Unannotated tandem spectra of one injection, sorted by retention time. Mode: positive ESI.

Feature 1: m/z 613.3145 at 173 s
267.1527 100
268.1578 63
337.1098 51
177.0898 49
365.1364 47
542.9572 47
269.1425 46
122.0325 44
269.2176 44
432.2702 44
526.2526 42
343.0771 41
361.1319 41
135.0570 39
177.9967 39
251.1021 39
366.1249 39
377.1475 39
441.1989 39
475.8727 39
499.1721 39
534.0529 39

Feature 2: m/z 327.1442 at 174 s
137.0579 100
163.0733 85
103.0530 40
163.1303 39
133.0659 35
295.1310 33
285.2766 28
325.1968 18
121.0655 16
131.0454 15
107.0703 14
152.0635 13
122.0347 12
145.0629 12
151.0727 12
164.1340 11
164.0757 11
303.2847 11
117.0676 10
189.0860 10
138.0598 9
211.1702 9

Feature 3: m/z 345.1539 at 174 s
185.1130 100
163.0743 77
137.0575 60
105.0326 37
122.0358 16
164.0787 14
103.0520 13
105.0682 11
181.0481 10
163.1289 10
133.0650 10
186.1118 9
106.0368 9
138.0638 7
94.0398 7
327.1578 6
203.1054 6
295.1324 6
107.0501 6
189.0914 6
325.0947 6
327.0729 6

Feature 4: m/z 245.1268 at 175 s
227.1256 100
125.0953 82
189.1095 73
171.0995 67
97.1019 44
107.0843 26
109.0983 20
153.0878 20
143.1041 19
141.0908 19
207.1304 15
135.0753 15
201.0789 13
228.1302 12
108.0852 11
179.1043 11
190.1124 10
209.1106 10
139.1094 10
149.1301 10
229.0692 10
185.0355 9

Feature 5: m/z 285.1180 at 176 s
283.1128 100
239.0914 40
253.1411 35
185.1121 35
123.0778 33
111.1178 25
113.0521 25
158.9945 25
245.2170 25
248.1428 24
125.0967 23
244.1534 23
167.0355 22
190.0423 22
225.1264 22
214.1168 21
146.1032 20
150.1318 20
275.2464 20
99.0415 19
185.1599 19
258.9308 19

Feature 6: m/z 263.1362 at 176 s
227.1252 100
245.1359 96
209.1519 49
189.1124 44
125.0943 37
171.1012 36
227.1612 28
228.1293 25
155.0694 22
97.1021 18
210.1545 12
261.1273 12
143.1052 11
173.0794 10
246.1397 10
111.0423 9
261.1065 9
190.1116 9
191.1416 9
127.0755 7
127.1091 7
245.1827 7

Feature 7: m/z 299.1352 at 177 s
177.0892 100
105.0318 30
257.2450 30
135.0791 30
107.0840 25
147.0630 23
129.0533 21
183.1004 16
178.0938 14
165.0755 13
166.0769 11
240.1347 11
297.1625 11
112.0467 10
203.0657 10
239.2311 10
281.2132 10
106.0712 10
110.9732 10
172.1124 10
186.1351 10
202.1828 10

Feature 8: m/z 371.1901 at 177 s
191.1402 100
133.0996 94
209.1520 52
137.0948 35
121.1002 24
192.1451 18
135.0777 17
107.0850 16
369.2187 14
134.1019 14
122.0706 14
109.1015 13
149.1308 11
348.1570 11
117.0665 10
369.1868 10
173.1339 9
105.0662 8
214.0819 7
92.0562 7
139.1024 6
317.1882 6

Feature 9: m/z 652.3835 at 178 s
337.1017 100
635.3832 44
338.1084 41
636.3829 29
177.1109 14
637.3906 13
309.1281 8
367.2057 8
415.2532 8
365.1323 7
392.1112 7
622.7306 7
353.1917 7
265.1707 6
547.3300 6
565.2272 6
110.0724 6
179.0121 6
383.1476 6
291.0284 6
374.7262 6
432.5054 6

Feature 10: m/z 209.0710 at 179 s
177.0527 100
149.0575 52
191.0684 38
145.0272 20
131.0456 18
192.0717 16
121.0638 14
194.0549 13
153.0529 12
105.0289 11
91.0523 11
147.0402 11
137.0978 10
181.0849 10
106.0377 10
148.0514 10
150.0320 10
118.0398 8
139.0380 8
119.0489 7
178.0563 7
173.0841 6

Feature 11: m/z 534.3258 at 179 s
517.3184 100
147.1002 49
177.1137 46
133.0832 34
309.1885 34
518.3240 34
209.0795 33
323.2073 28
103.0719 26
191.1258 24
211.0933 24
337.0984 24
379.6842 21
469.1865 20
469.2770 20
371.1135 18
473.2921 18
185.0680 17
239.0791 17
305.1421 17
307.1302 17
347.0839 17

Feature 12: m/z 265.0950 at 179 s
217.0845 100
205.0851 96
173.0581 94
190.0613 53
115.0531 49
209.1140 49
145.0626 41
117.0671 35
206.0859 32
203.0693 27
116.0570 23
102.0464 23
156.0553 19
204.0802 19
249.1476 18
146.0609 18
127.0519 17
147.0414 17
128.0575 15
130.0392 15
218.0868 15
175.0346 14

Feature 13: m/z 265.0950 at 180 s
205.0843 100
173.0587 57
217.0836 37
190.0613 35
145.0631 17
209.1159 12
115.0519 11
203.0698 11
235.0953 9
206.0889 8
117.0673 8
174.0630 7
191.0677 7
116.0591 6
210.1204 6
223.0957 5
121.1012 5
156.0538 5
127.0518 4
218.0859 4

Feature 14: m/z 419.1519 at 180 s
205.0845 100
217.0841 49
235.0948 36
167.0678 35
265.1046 34
145.0634 24
383.1455 24
173.0571 24
401.1580 20
115.0523 19
330.1071 19
247.0939 18
190.0606 18
206.0867 16
351.1188 12
331.1135 12
156.0560 10
117.0694 8
155.0581 7
203.0676 7
266.1066 7
219.0989 7

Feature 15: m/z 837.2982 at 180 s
265.1052 100
205.0837 57
401.1604 44
167.0680 36
190.0616 30
173.0574 29
383.1423 27
330.1047 20
235.0941 19
217.0838 16
266.1082 16
402.1567 16
206.0853 15
174.0636 14
204.0751 14
315.0878 13
203.0685 11
247.0922 11
216.0704 10
191.0658 9
603.2080 9
316.0821 9

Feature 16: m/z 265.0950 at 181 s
205.0831 100
173.0572 78
217.0820 65
263.1213 33
190.0605 29
206.0865 29
117.0696 27
209.1167 23
235.0906 21
145.0639 20
218.0910 17
227.0515 17
115.0523 17
203.0716 17
247.0982 17
204.0726 14
207.0988 14
263.0806 14
153.0876 13
249.1452 13
245.0683 12
235.0647 12

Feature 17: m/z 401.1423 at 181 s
211.0915 100
383.1547 33
212.0943 23
217.0864 16
371.1413 13
222.0625 12
247.0953 11
185.1122 11
221.0729 11
399.1838 11
277.0832 10
330.1024 10
351.1261 10
272.1500 9
248.0782 9
295.0817 9
337.1587 8
174.0688 7
211.1667 7
232.0838 7
238.0748 7
384.1595 7

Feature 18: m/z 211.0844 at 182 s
149.0564 100
105.0320 43
99.0375 23
167.0663 20
121.0635 19
111.0775 17
193.0829 16
125.0619 14
191.0495 14
133.0817 14
165.1573 13
175.1143 13
105.0682 13
109.0993 13
149.0924 13
163.0816 13
131.0847 12
167.1357 12
183.0315 12
119.0441 11
124.0457 11
135.0360 11

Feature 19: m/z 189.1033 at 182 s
125.0946 100
171.1010 47
97.1000 19
107.0842 12
126.1002 11
153.0901 8
143.1067 7
111.0772 6
133.0977 6
149.1371 6
172.1050 6
127.1025 5

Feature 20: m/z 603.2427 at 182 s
415.1622 100
416.1625 29
227.0571 23
245.0675 22
263.0781 15
209.0467 13
228.0595 9
246.0722 9
365.1345 8
434.1747 5
210.0486 4
433.1812 4

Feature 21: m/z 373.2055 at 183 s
211.1671 100
193.1579 41
212.1701 23
135.1153 23
109.1001 18
175.1472 17
133.1001 13
119.0837 11
137.0935 7
176.1513 7
151.1450 6
194.1610 5
109.0630 5
107.0826 4
110.1048 4

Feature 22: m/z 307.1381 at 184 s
291.1606 100
289.1355 90
305.1327 90
105.0711 69
181.0466 64
211.1626 64
245.1859 64
259.1645 64
209.1566 62
151.0369 59
195.0410 59
107.0830 56
272.1743 56
287.1949 56
305.1872 56
113.0563 54
167.0278 54
173.0238 54
215.0983 54
244.0540 54
273.1559 54
160.9862 51

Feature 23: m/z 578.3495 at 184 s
365.1320 100
561.3467 73
337.1027 50
261.1054 44
265.1426 41
562.3470 32
147.0977 30
366.1390 27
103.0745 24
177.1130 21
309.1691 21
133.0850 19
267.1508 19
235.1515 18
338.1059 18
163.0733 18
221.1344 18
191.1248 17
293.1725 17
211.0991 16
236.1279 16
425.0835 16

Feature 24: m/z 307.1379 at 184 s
305.1334 100
289.1398 78
216.1055 48
223.0996 48
221.0878 46
161.0871 44
196.1366 44
206.1228 44
268.0963 44
107.0687 43
163.0766 43
237.1311 43
285.1803 43
131.0005 41
159.1099 41
167.1101 41
271.1633 41
121.0373 39
249.0865 39
253.1285 39
259.1453 39
288.0750 39

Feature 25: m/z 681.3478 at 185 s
365.1346 100
337.1011 60
366.1378 21
338.1069 16
339.1045 7
381.1927 5
321.1081 4
360.1725 4
395.2050 4
355.7190 4
367.1332 4
390.2199 4
498.2393 4
606.2309 4

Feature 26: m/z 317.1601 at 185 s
149.0584 100
177.0889 58
107.0490 56
105.0323 36
133.0632 28
150.0613 19
220.1026 17
176.1170 13
108.0510 13
147.0783 13
105.0694 11
106.0344 10
187.1065 9
300.1687 9
145.0595 8
183.1019 7
178.0957 7
260.0711 7
222.1356 6
245.0645 6
174.1004 6
261.0275 6

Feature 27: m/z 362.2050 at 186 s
163.0735 100
164.0770 21
105.0319 16
343.1501 11
344.1534 7
106.0337 5
321.1017 5
307.1946 5
326.2313 5
327.2140 4

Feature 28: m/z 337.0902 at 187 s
335.1785 100
299.0638 70
275.1608 61
105.0325 55
150.0637 34
251.0357 34
201.1213 32
218.1152 31
105.0682 30
148.0805 30
192.0980 30
286.0708 30
318.9435 30
106.0364 29
147.0589 29
281.0057 29
301.1660 29
317.2038 29
164.0708 27
279.0727 27
290.0999 27
119.0833 26

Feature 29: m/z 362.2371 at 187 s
163.0738 100
105.0312 23
164.0771 14
321.1076 8
308.2195 5
326.2320 4
106.0354 4

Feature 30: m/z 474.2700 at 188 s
429.2669 100
147.1003 53
217.1104 50
261.1069 43
177.1070 41
103.0745 39
205.1059 39
365.1702 39
457.2619 37
235.1562 36
233.0782 35
133.0634 34
191.1281 33
253.1569 33
256.1357 31
127.0419 30
189.0679 30
133.0883 29
199.0675 29
200.1075 27
407.1361 27
136.0499 26

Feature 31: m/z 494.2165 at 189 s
297.1466 100
315.1567 67
107.0479 55
133.0636 29
149.0571 27
316.1591 21
298.1476 17
191.1049 15
151.0387 15
177.0868 14
165.0899 12
279.1394 10
491.2681 10
105.0688 9
178.0898 9
108.0543 8
315.1194 7
121.0638 6
256.1042 6
299.1485 6
337.0967 6
169.0464 5

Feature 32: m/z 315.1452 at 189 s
107.0480 100
149.0574 81
133.0632 77
177.0901 28
105.0331 26
191.1039 14
134.0662 13
150.0603 11
297.1396 9
105.0674 9
108.0495 6
253.1537 6
129.0651 5
279.1374 5
298.1558 5
299.1831 5
149.1274 4
151.0357 4
199.0822 4
253.1190 4

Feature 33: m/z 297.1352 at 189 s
133.0624 100
177.0890 81
107.0478 48
105.0689 31
257.2456 25
239.2333 20
105.0319 18
295.1418 15
135.0777 15
258.2451 14
277.1727 13
191.1017 12
297.1346 12
144.0916 12
173.0945 12
258.1381 12
123.0403 11
134.0675 11
178.0942 10
239.0822 10
279.1369 10
280.1397 10

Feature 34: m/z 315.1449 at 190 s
149.0589 100
107.0483 42
105.0327 34
177.0900 33
133.0629 23
295.1310 14
237.0887 12
134.0687 10
150.0625 10
212.0720 7
225.0938 7
313.1611 7
191.1019 6
219.0775 6
281.1724 5
298.2084 5
149.1067 5
189.0728 5
239.0878 5
298.1603 5
103.0544 4
117.0650 4

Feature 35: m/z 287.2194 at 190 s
184.1685 100
185.1721 23
285.2812 14
233.1557 14
179.0033 11
163.0803 11
210.0634 10
253.1487 10
155.0714 10
125.0999 9
268.1452 9
97.0983 9
174.0716 9
101.0560 9
180.9584 9
271.1128 9
170.0399 8
173.1521 8
209.1165 8
236.0517 8
271.1389 8
131.1007 8

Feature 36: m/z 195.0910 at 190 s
105.0322 100
185.0978 12
123.0429 12
175.1172 9
166.0760 8
147.1168 7
174.0769 7
178.0974 7
168.0960 7
161.0821 6
119.0920 6
137.0955 6
107.0420 6
167.0125 6
177.0881 6
185.0789 6
149.0086 6

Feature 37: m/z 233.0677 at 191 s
217.1054 100
173.0788 27
199.0939 24
155.0673 19
111.0375 16
183.0531 13
207.0716 13
201.0452 12
215.1976 12
171.1201 12
185.0031 12
189.9301 11
191.0661 11
215.0238 11
227.0997 10
90.9835 10
127.1024 10
129.0509 10
151.0712 10
153.0473 10
157.0651 10
203.0630 9

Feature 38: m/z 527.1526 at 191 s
181.0481 100
343.0997 18
185.0791 14
199.0593 12
182.0504 9
153.0529 8
325.0897 7
125.0579 4

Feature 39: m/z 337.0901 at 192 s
230.0689 100
335.1732 64
179.0006 63
295.0412 56
163.0233 51
244.1100 49
300.1582 44
275.1838 42
335.2911 42
227.1026 41
141.0649 39
185.0924 39
242.1570 39
293.1726 39
321.1879 39
328.1879 39
132.9694 37
156.1346 37
184.0767 37
207.0630 37
253.0779 37
283.0256 37

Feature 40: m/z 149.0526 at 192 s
105.0323 100
106.0347 10

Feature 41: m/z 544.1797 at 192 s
181.0489 100
337.1028 44
343.1011 33
185.0794 25
182.0518 20
199.0589 14
153.0533 13
338.1028 10
325.0880 10
149.0578 9
233.0758 8
154.0593 6
283.0760 6
125.0582 6
110.0348 5
241.0690 4
301.0918 4

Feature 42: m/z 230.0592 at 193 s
149.0580 100
211.0942 69
105.0311 32
150.0609 17
212.0976 14
193.1178 6

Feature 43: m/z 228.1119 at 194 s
149.0574 100
105.0320 25
150.0604 19
211.0949 7
153.0888 5

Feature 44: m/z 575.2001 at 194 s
365.1335 100
366.1368 29
261.1086 11
337.0980 11
233.0769 9
121.0612 7
349.1348 6
365.1915 6
127.0530 6
183.1013 6
367.1609 5
263.1224 5
330.1280 5
274.1028 5
429.6526 5
112.9907 5
283.1724 5
321.8683 5
505.3644 5
151.0441 4
181.0598 4
259.0874 4

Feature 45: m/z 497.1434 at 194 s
151.0376 100
313.0904 35
185.0796 24
295.0795 18
152.0411 15
169.0475 14
153.0504 13
297.1479 11
337.0997 10
125.0581 9
279.1388 9
123.0398 8
154.0602 8
223.0936 8
296.0823 7
170.0545 6
275.0919 6
314.0891 6
461.1335 5
495.2281 5
224.0805 5
253.0696 4

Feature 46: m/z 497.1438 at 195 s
151.0375 100
185.0796 34
313.0897 32
295.0807 26
169.0479 20
153.0518 10
314.0924 10
125.0554 8
298.1500 8
152.0398 8
262.1165 8
337.1103 8
154.0583 7
275.0948 7
261.1003 7
495.2499 6
170.0471 6
97.0269 6
343.0754 6
372.1292 6
108.0204 5
163.1401 5

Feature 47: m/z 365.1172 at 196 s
363.1738 100
243.0925 81
347.1901 79
345.1569 62
349.1947 62
279.1192 60
346.2104 56
97.0630 54
175.1457 52
235.0203 52
252.2058 52
329.6554 50
124.9887 48
134.0975 48
185.1059 48
201.0057 48
262.1176 48
293.2169 48
320.0914 48
99.0455 46
107.0831 46
157.0826 46

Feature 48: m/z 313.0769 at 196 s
149.0581 100
177.0896 33
105.0320 26
311.1738 11
193.1217 11
311.1109 10
233.0677 9
284.1037 8
107.0481 8
128.0636 8
208.0856 8
91.0537 8
225.1415 8
150.0588 7
193.0851 7
229.0754 7
109.0623 7
161.0962 7
253.1349 7
123.0823 6
152.0380 6
169.0510 6

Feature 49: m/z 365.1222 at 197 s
251.1228 100
243.0970 76
169.0742 65
292.2065 62
252.1274 58
348.1810 58
309.1666 48
91.0555 45
133.0716 42
121.0283 41
173.0291 39
278.1533 39
301.1440 39
285.1198 38
327.0793 38
304.0663 36
328.2237 36
335.1358 36
107.0398 35
268.0669 35
147.1082 33
195.0954 33

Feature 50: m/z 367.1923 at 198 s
365.1340 100
251.1248 10
291.1530 8
365.1898 7
309.1675 6

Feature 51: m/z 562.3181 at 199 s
103.0740 100
265.1398 97
267.1571 86
337.1024 76
498.4865 75
366.1364 64
545.3149 64
205.1036 59
517.3165 59
249.1270 56
133.0849 54
185.1111 49
365.2080 49
343.0949 47
365.1349 47
335.1939 46
351.2028 46
229.1083 44
262.1131 44
395.8402 44
514.1672 44
559.5220 44

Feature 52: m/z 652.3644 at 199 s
337.1025 100
338.1044 32
617.3618 23
619.8659 16
635.3575 12
191.0724 12
644.8562 12
279.1233 11
365.1349 11
435.1181 10
181.0518 10
453.1209 9
309.1293 9
588.1525 9
277.1428 8
312.2362 8
540.0185 8
245.1391 8
340.1222 8
567.8580 8
569.3008 8
306.1360 8

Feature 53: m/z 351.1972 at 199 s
349.1701 100
190.1190 68
227.1354 68
193.0939 62
311.1446 62
329.1824 62
211.0903 60
260.0517 60
289.1861 60
95.0869 57
137.0954 57
151.0589 57
193.1243 57
291.1096 57
313.6677 57
173.0499 55
222.0791 55
267.0945 55
269.1291 55
321.1092 55
333.2078 55
105.0682 52

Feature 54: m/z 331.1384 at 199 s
149.0580 100
287.1238 27
105.0325 21
151.0727 20
255.1026 12
285.1092 11
165.0656 10
189.0880 10
122.0341 8
169.0638 8
228.1093 7
281.1128 7
313.1408 7
194.0732 7
150.0607 6
314.1479 6
163.0766 6
277.1822 6
119.0854 5
202.0794 5
227.1071 5
101.0599 5

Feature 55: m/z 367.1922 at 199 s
365.1351 100
251.1209 10
365.1949 9
309.1649 9
243.0941 4
331.1911 4
291.1564 4
293.1314 4
365.0853 4

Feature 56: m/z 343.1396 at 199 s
163.0732 100
105.0319 47
164.0775 15
311.1222 7
341.1908 7
165.0825 7
307.1909 6
231.8398 6
211.1365 5
293.2084 5
327.2122 5
309.1069 5
163.1146 5
305.1331 5
170.0891 5
137.0581 5
190.0724 5
211.0759 5
95.0847 5
161.0567 5
181.0528 5
193.0590 5

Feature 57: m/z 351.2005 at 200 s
349.1590 100
349.1953 66
151.0937 63
263.1967 53
235.0901 51
217.1208 49
166.1066 38
152.1065 36
167.0393 34
167.0612 34
228.9759 34
247.1322 34
248.1271 34
273.0769 34
290.1979 34
331.2001 34
111.0235 33
129.0870 33
174.0977 33
208.1284 33
219.0703 33
236.0942 33

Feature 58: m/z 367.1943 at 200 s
365.1343 100
251.1265 9
243.1038 5
365.1910 5
349.2019 5
309.1633 4

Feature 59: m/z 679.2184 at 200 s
365.1323 100
337.1012 59
366.1377 29
335.1850 11
338.1050 10
106.0363 10
367.2064 10
163.0689 9
105.0702 8
337.1921 8
331.1168 8
365.2018 8
330.6992 6
425.1358 6
437.7639 6
467.4781 6
617.6553 6
325.9512 6
371.1133 6
315.7062 6
317.1138 6
329.6913 6

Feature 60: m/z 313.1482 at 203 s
149.0579 100
177.0905 31
105.0327 15
150.0601 10
271.2632 5
157.0800 5
149.1250 5
279.1344 5
207.1372 4
193.0912 4
220.0985 4

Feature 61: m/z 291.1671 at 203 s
201.1102 100
111.0413 17
273.1657 16
129.0535 14
202.1132 13
183.0984 10
274.1681 10
257.1743 6
149.1007 5
203.1160 5
142.0938 5
145.0932 5
97.9956 4
143.0838 4
151.1053 4
177.1275 4

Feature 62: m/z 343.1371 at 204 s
163.0732 100
105.0326 35
164.0766 13
301.1363 7
155.0681 7
261.0659 5
291.1960 4
232.1760 4
297.0488 4
125.0575 4
223.1573 4

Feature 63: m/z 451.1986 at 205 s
217.1057 100
433.2046 77
173.0785 49
155.0687 29
111.0417 20
218.1086 17
389.1797 16
434.2099 14
249.1436 13
174.0810 13
345.1522 12
449.2468 12
209.0817 12
261.1299 11
395.2825 11
134.0697 10
191.0686 10
279.0831 9
128.0758 9
171.0549 9
327.1564 9
127.0736 9

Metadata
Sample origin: Homo sapiens
Mass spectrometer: maXis
Study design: Skin swabs from two human subjects were collected over a grid of body sites and time points to map molecules across the skin surface. Beauty products, chemical standards, cosmetic ingredients, human cells and microbe extracts were run as references for molecular networking.
Material: skin swab
Study: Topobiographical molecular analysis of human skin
